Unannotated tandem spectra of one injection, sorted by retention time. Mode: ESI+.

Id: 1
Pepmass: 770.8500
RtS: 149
M/Z,RA
90.9771,7
158.9642,11
226.9517,100
227.9549,4
294.9389,7
362.9263,16
363.9289,1
430.9138,4

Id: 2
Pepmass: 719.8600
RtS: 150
M/Z,RA
90.9772,9
106.9510,15
107.9668,2
108.9495,1
122.9248,3
158.9642,12
174.9382,14
176.9361,1
226.9516,79
227.9549,3
242.9255,100
243.9441,13
244.9238,12
258.8995,2
294.9388,3
310.9129,5
311.9291,2
362.9261,9
378.9005,7
379.9133,2
430.9143,3
446.8856,1

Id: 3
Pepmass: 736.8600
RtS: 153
M/Z,RA
106.9508,3
122.9249,4
124.9228,4
158.9642,29
174.9382,3
226.9516,100
227.9550,4
242.9255,28
244.9238,9
258.8996,9
259.9184,5
260.8979,14
294.9391,7
362.9264,43
363.9298,3
378.9010,5
380.9002,3
430.9141,41
431.9182,3
498.9013,12
566.8882,7
634.8776,3

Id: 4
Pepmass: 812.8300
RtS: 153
M/Z,RA
122.9248,4
158.9642,25
174.9384,15
226.9517,100
242.9256,70
244.9240,5
258.8995,5
294.9392,9
310.9131,7
362.9265,61
378.9002,28
430.9141,83
431.9172,6
446.8881,28
447.8983,4
498.9015,31
514.8760,10
566.8893,29
582.8653,9
634.8757,14
650.8491,4
702.8633,10

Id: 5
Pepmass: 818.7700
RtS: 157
M/Z,RA
122.9249,22
139.9149,5
190.9115,9
220.1067,6
226.9515,49
236.0788,7
242.9256,83
258.8745,6
258.8994,100
259.9156,9
274.8732,20
275.8894,20
326.8865,16
327.9011,6
343.8751,5
362.9276,15
378.9027,26
394.8732,28
395.8879,5
430.9176,7
462.8635,9
702.4940,4

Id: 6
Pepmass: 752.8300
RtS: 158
M/Z,RA
106.9512,16
122.9248,24
123.9412,4
139.9148,14
158.9644,19
174.9387,24
190.9131,4
220.1059,6
226.9517,79
242.9257,100
243.9426,13
258.8994,31
259.9158,35
260.8986,7
275.8903,21
327.9001,5
362.9261,26
378.9012,17
430.9124,29
446.8874,15
480.8791,4
514.8768,4

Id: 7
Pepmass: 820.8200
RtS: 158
M/Z,RA
122.9247,5
139.9152,5
158.9650,11
174.9378,9
226.9521,61
239.9071,5
242.9256,100
243.9424,7
258.9005,25
259.9156,40
260.8979,13
275.8899,11
277.8886,6
301.1055,6
327.9043,12
362.9267,13
378.9016,24
430.9127,25
446.8896,15
447.9006,9
498.9070,7
544.6505,6

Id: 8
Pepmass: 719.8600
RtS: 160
M/Z,RA
52.8950,3
90.9771,6
106.9511,16
140.0674,5
158.9642,26
174.9389,18
226.9517,100
242.9258,89
243.9451,29
244.9233,6
362.9272,6
601.1938,7

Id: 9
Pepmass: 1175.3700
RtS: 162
M/Z,RA
689.2094,3
747.1891,2
851.2634,7
852.2728,2
1013.3174,100
1014.3198,32
1175.3705,55

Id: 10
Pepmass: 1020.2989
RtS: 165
M/Z,RA
85.0291,2
92.0489,3
127.0393,2
145.0496,4
267.0451,4
353.0923,10
369.0782,5
387.0869,2
429.0991,2
434.1177,2
524.6531,2
527.1597,6
529.1139,2
531.1268,1
591.1508,75
592.1539,14
689.2111,64
690.2156,13
851.2643,100
852.2697,29
873.2455,25
874.2564,8

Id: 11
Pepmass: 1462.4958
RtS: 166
M/Z,RA
127.0394,30
130.0504,3
145.0497,100
146.0539,3
148.0603,18
163.0603,42
220.1050,2
271.0827,2
289.0918,10
325.1128,100
326.1165,10
365.1064,3
527.1583,18
615.2085,4
664.1860,2
689.2115,37
690.2160,7
705.1938,2
851.2636,33
852.2664,11
867.2359,2
1013.3079,4

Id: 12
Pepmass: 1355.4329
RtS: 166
M/Z,RA
365.1039,1
527.1586,28
528.1637,4
689.2111,100
690.2144,21
851.2643,81
852.2672,23
1013.3172,3

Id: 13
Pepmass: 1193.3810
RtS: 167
M/Z,RA
365.1053,3
527.1587,50
528.1624,8
689.2112,100
690.2146,22
851.2649,5
852.2684,2

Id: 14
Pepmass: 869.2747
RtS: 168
M/Z,RA
365.1056,34
366.1093,4
527.1586,100
528.1628,18
615.2106,1

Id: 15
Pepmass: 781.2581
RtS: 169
M/Z,RA
189.0877,2
275.1246,1
276.1249,1
277.0897,7
278.0807,2
365.1056,32
366.1091,3
439.1421,6
440.1479,1
527.1588,100
528.1622,20

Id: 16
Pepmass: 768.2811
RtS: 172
M/Z,RA
58.0661,9
100.0761,1
112.0511,6
128.0711,9
189.0869,2
267.0973,3
310.1394,2
342.1650,4
353.0916,3
360.1767,42
361.1795,8
370.1611,27
371.1638,5
385.2073,2
387.1422,4
388.1707,10
389.1763,1
403.2188,2
427.2187,12
428.2210,3
445.2294,100
446.2324,23

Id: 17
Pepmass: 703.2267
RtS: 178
M/Z,RA
69.0348,2
88.9660,2
97.0289,2
145.0488,3
152.0570,2
180.0517,7
198.0624,78
199.0652,8
202.1065,3
219.0970,4
220.1038,2
220.2112,2
292.9610,2
379.1207,2
507.1353,2
644.2324,2
703.2266,100

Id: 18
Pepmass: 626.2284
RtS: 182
M/Z,RA
87.0566,1
113.0463,6
127.0396,2
128.0464,2
147.0759,2
170.8654,2
204.0864,3
227.0776,33
228.0799,2
243.0734,2
254.0771,2
256.1030,3
257.1065,2
258.1190,3
259.1030,3
260.0752,10
568.5933,2
626.2280,100

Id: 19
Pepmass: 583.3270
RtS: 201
M/Z,RA
52.9200,2
92.0411,5
102.0918,3
121.9436,2
128.0876,2
155.0697,2
461.0552,3
463.1811,11
485.3590,100
486.3630,39
531.5239,3
547.7250,3

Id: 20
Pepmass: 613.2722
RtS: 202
M/Z,RA
92.0487,1
102.0919,12
284.8710,5
302.1965,2
485.3589,100
486.3617,33

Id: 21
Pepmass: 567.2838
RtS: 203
M/Z,RA
57.9900,2
102.0919,10
183.0766,18
201.0873,38
202.0909,4
207.9181,2
302.1930,2
485.3588,100
486.3623,52
487.3657,8

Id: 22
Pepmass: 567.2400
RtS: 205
M/Z,RA
73.9166,3
102.0919,7
107.0952,3
141.0541,3
183.0771,26
194.9428,3
201.0869,60
202.0630,3
202.0901,6
233.0165,3
300.6714,3
302.1970,4
331.0057,4
485.3591,100
486.3627,42
486.4724,4

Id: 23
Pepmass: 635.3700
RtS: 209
M/Z,RA
92.0487,22
102.0920,21
179.8086,5
190.7976,6
216.1225,8
431.9696,6
438.9816,6
599.3898,100
600.3989,42

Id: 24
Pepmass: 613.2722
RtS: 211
M/Z,RA
92.0483,15
98.8965,5
189.8117,6
193.0637,6
284.8704,10
300.7557,6
354.0099,7
485.3583,100
486.3615,26
524.1979,8

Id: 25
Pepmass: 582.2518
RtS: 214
M/Z,RA
65.0030,5
137.1294,7
138.0549,9
168.0654,11
185.8019,7
186.0763,34
276.1086,100
277.1116,14
291.3278,7

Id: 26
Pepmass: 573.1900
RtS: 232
M/Z,RA
52.9969,5
54.0626,5
92.0489,13
97.0292,6
127.1700,6
136.0620,100
145.1814,6
298.0898,88
299.0920,8
348.0697,12

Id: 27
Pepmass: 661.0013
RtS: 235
M/Z,RA
83.8993,6
92.0484,13
97.0285,10
126.0550,11
136.0621,9
163.0501,8
181.0608,39
199.0717,31
200.1763,6
212.1239,6
240.1000,46
258.1083,100
344.8994,9
346.9027,22
364.9106,7
611.6951,8

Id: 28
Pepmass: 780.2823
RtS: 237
M/Z,RA
92.0415,11
112.0512,31
136.0626,5
354.7075,6
391.7087,5
397.2088,8
439.2139,8
457.2298,100
458.2337,25
472.0811,6
473.2363,6

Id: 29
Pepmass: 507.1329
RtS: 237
M/Z,RA
85.0290,2
90.9044,2
92.0482,4
97.0291,2
136.0622,2
185.0924,2
231.1463,2
234.0115,2
286.1146,39
287.1177,9
334.1980,10
363.0891,16
507.1319,100

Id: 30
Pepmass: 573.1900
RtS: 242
M/Z,RA
97.0289,7
136.0620,56
203.8861,1
208.0582,2
226.0679,2
232.0832,2
264.2181,2
297.7445,2
298.0898,100
299.0937,11
348.0696,10
375.0696,2
390.6956,2
406.7404,1
428.0365,9

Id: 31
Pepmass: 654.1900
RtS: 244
M/Z,RA
136.0619,100
141.9518,5
171.0763,22
232.0817,5
410.0294,7
428.0363,10
452.1102,5
508.0026,30
631.9025,6

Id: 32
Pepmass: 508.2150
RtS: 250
M/Z,RA
72.0816,2
217.2092,3
317.1710,4
334.1973,36
335.2001,4
352.2733,3
376.2063,5
490.2021,5
508.2144,100

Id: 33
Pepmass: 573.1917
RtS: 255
M/Z,RA
118.9068,3
136.0620,17
271.2793,3
298.0898,100
299.0923,12
531.1642,3

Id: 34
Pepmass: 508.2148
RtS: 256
M/Z,RA
72.0814,2
75.0924,1
143.1544,2
160.1815,2
196.7640,1
202.1911,2
238.7511,1
263.1244,2
269.0737,1
282.8770,1
315.6573,1
316.1860,2
317.1714,7
333.2347,1
334.1969,37
335.2011,5
372.2314,1
376.2077,5
437.1217,1
490.2026,9
491.2061,2
508.2142,100

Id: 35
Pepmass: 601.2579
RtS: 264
M/Z,RA
67.8868,6
86.0357,35
101.0600,10
132.0658,100
141.0550,8
155.0701,9
173.0805,11
185.0976,6
217.0929,6
294.1179,27
349.8770,6
364.7330,7
384.4074,6

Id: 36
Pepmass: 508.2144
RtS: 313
M/Z,RA
61.9231,2
79.9076,2
160.1804,2
317.1706,4
334.1970,44
335.2003,4
376.2063,4
376.8985,2
391.4554,3
419.2210,2
490.2035,9
508.2137,100

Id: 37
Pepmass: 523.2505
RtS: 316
M/Z,RA
65.0309,4
81.0342,4
84.0563,4
94.1165,4
101.0606,14
120.8901,4
139.0867,100
140.0813,38
155.0713,4
157.0973,92
158.0921,18
169.9695,4
180.8491,4
301.1381,16
319.1508,6
485.3589,9
486.3595,9

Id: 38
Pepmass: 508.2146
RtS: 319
M/Z,RA
92.0480,7
160.1811,3
317.1703,4
334.1970,44
335.2005,3
376.2058,9
490.2033,9
508.2129,100

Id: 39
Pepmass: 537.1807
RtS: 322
M/Z,RA
57.9900,3
74.0598,4
81.0550,3
87.0358,4
92.0484,8
96.8549,4
120.1445,4
167.0564,5
171.0258,9
185.0421,15
227.0889,9
264.1437,4
272.9713,4
299.0618,21
300.0617,8
333.0795,36
389.1417,100
390.1447,23
407.1524,79
408.1544,17
483.0440,5
537.1791,52

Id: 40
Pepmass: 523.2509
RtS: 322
M/Z,RA
71.9706,2
81.0343,3
92.0410,3
95.0501,2
99.0448,2
101.0600,13
111.9818,2
113.0592,2
139.0868,84
140.0816,22
141.0551,4
155.0704,8
157.0615,2
157.0974,100
158.0916,14
173.0813,8
181.0972,7
182.0929,2
250.1986,2
301.1396,19
302.1363,2
319.1495,8

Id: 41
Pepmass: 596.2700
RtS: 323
M/Z,RA
50.9607,5
73.9084,6
88.0453,6
117.0418,6
138.0551,9
145.0213,8
166.0641,8
168.0661,11
186.0764,30
276.1075,100
289.0948,10
320.0728,11

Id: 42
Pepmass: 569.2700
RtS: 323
M/Z,RA
56.9216,5
88.0025,7
95.0553,8
127.0619,10
168.0660,14
186.0760,41
203.1137,8
276.1079,100
277.1115,13

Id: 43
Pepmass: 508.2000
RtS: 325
M/Z,RA
239.1609,2
298.0917,2
317.1723,2
334.1957,19
335.1991,2
376.2109,2
490.2034,2
508.2061,100

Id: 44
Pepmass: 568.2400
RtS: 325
M/Z,RA
55.9781,3
85.9160,3
92.0483,6
138.0549,17
141.8425,3
144.0651,3
168.0653,20
183.0756,5
186.0764,40
201.0867,5
244.0244,3
276.1080,100
277.1103,6

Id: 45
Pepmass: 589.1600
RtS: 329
M/Z,RA
67.0044,5
112.1284,7
180.2306,7
221.9799,6
238.0934,50
277.1619,7
314.0638,100
332.0672,9
339.3731,8
343.8582,8
513.3395,8

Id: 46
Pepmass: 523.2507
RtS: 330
M/Z,RA
67.0307,6
83.0766,6
101.0599,10
139.0866,71
140.0818,14
157.0605,9
157.0973,100
247.1265,8
298.0898,24
301.1394,7
315.2464,6
486.3640,10

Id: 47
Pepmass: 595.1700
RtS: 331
M/Z,RA
126.0552,2
138.0550,9
144.0656,1
168.0658,10
186.0761,28
276.1078,100
320.0719,16
505.0960,1

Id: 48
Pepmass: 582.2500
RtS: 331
M/Z,RA
50.9235,2
138.0551,18
168.0652,13
183.2220,3
186.0762,33
217.0950,4
276.1078,100
277.1113,7
563.2056,6

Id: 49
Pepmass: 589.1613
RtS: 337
M/Z,RA
238.0936,9
314.0636,100
315.0678,14
332.0641,3
350.0744,5
406.0437,2
517.1306,3
589.1545,13

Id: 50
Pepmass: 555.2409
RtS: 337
M/Z,RA
92.0415,9
101.0604,3
127.0507,6
141.0546,4
153.0665,3
169.0606,30
170.0645,19
186.0753,3
187.0714,65
188.0745,33
189.0874,100
190.0901,4
245.8829,2
281.1129,5
298.0912,5
351.1392,15
536.1887,3

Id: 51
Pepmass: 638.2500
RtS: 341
M/Z,RA
81.0343,2
86.0355,8
92.0482,3
101.0602,7
109.0294,1
113.0460,3
155.0704,2
156.0510,9
157.0360,16
166.8053,1
173.0807,2
182.0213,1
200.0662,10
204.0508,2
210.0622,6
229.0933,52
231.9334,1
254.0885,53
255.0926,4
272.0988,89
273.0823,100
434.1504,2

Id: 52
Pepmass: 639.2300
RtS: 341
M/Z,RA
69.0758,1
81.0345,1
86.0356,12
101.0601,2
113.0460,8
155.0712,1
156.0517,2
157.0358,19
173.0809,1
180.0522,1
183.0906,1
200.0662,11
210.0627,5
229.0932,59
230.0957,5
236.0770,1
254.0884,31
255.0921,5
272.0989,47
273.0823,100
274.0859,11
434.1492,1

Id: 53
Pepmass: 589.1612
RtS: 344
M/Z,RA
50.9507,1
127.0564,2
152.0564,2
201.1418,2
314.0635,100
315.0673,12
318.0402,2
332.0651,7
350.0776,2

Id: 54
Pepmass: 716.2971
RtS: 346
M/Z,RA
92.0481,8
101.0601,2
126.0551,16
138.0551,100
139.0585,5
141.0546,4
144.0656,18
168.0658,66
169.0688,4
186.0764,100
187.0801,5
276.1078,90
277.1117,5
289.3424,2
374.8993,3
604.3587,3
702.8542,3

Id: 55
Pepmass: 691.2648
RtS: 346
M/Z,RA
267.0955,14
357.1270,100
358.1304,14

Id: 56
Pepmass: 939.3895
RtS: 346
M/Z,RA
463.1782,11
464.1861,2
481.1895,100
482.1927,17

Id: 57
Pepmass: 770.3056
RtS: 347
M/Z,RA
59.0704,1
133.9434,1
141.0662,7
142.9338,1
159.0770,3
182.0807,1
198.7744,1
235.2737,1
321.1299,10
421.0805,2
463.1799,23
464.1871,4
495.2051,100
496.2093,18
756.1053,2

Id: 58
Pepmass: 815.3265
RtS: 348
M/Z,RA
92.0478,1
267.0945,3
357.1271,20
358.1300,2
463.1787,11
464.1829,2
481.1893,100
482.1928,18

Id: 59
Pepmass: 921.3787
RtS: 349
M/Z,RA
92.0415,2
463.1788,100
464.1820,17
481.1895,60
482.1926,10

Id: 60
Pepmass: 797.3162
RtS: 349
M/Z,RA
65.9328,1
118.9940,1
267.0940,3
357.1272,14
358.1278,2
448.3979,1
463.1783,100
464.1821,21
481.1882,2
523.1966,2
600.4730,2
645.3215,1

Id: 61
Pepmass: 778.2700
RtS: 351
M/Z,RA
65.0552,2
92.0411,6
92.9108,2
107.8808,3
141.0549,5
155.0690,3
173.0811,14
186.0752,4
276.1079,22
320.0717,100
321.0763,15
407.4776,3
463.1788,23
481.1897,32
482.1884,3
495.1943,3

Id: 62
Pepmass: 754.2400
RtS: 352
M/Z,RA
69.9889,4
101.0605,10
112.0516,4
141.0545,6
155.0698,5
173.0812,18
307.8874,5
350.2250,5
461.1314,9
479.1756,100
480.1766,25
650.8768,5
754.2473,44

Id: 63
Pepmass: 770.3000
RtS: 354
M/Z,RA
349.0615,1
403.0591,1
421.0781,5
463.1798,21
464.1819,4
495.2053,100
496.2080,21
501.9503,1
689.6638,1

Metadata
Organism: Nostoc punctiforme
Instrument: Q Exactive
Preparation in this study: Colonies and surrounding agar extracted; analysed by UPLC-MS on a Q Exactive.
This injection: extract: colony and surrounding agar; strain: ATCC 29133 (PCC 73102); genotype: wild type
Title: Nostoc punctiforme ATCC 29133
Accession: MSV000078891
